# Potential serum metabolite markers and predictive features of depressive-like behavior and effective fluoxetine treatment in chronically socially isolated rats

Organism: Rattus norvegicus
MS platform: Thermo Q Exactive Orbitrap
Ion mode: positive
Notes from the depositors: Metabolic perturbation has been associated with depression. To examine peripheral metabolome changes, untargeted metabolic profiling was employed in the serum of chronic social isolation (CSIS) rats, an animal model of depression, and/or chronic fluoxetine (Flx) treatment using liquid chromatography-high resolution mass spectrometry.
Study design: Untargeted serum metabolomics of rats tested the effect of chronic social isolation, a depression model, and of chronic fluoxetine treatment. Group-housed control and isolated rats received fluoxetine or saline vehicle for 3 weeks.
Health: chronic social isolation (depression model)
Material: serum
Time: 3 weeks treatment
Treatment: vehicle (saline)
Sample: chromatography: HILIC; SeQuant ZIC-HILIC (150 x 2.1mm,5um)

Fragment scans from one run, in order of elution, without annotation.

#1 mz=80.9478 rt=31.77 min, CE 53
53.998	166
54.034	999
72.034	52

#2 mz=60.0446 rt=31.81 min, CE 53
55.012	12
60.045	999

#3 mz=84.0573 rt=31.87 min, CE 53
51.237	444
56.050	999
63.204	433

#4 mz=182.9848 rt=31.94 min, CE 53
56.905	821
78.280	788
115.198	849
115.338	999
133.168	930

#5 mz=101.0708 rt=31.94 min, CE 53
58.029	229
60.042	164
60.045	999
97.882	111
101.073	206

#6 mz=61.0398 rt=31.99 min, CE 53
51.911	18
61.040	999

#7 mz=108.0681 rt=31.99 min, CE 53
57.876	999

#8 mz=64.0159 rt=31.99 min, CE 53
59.152	999

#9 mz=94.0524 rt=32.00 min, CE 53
54.034	999
60.054	569
62.719	594
63.627	674
65.136	597

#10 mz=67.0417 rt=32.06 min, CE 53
53.071	999
55.554	818
57.370	832
59.948	923
63.576	934

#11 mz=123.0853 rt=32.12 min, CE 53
80.050	134
95.068	76
123.086	999

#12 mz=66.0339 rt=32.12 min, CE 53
52.808	95
53.062	97
55.158	91
56.437	102
66.034	999
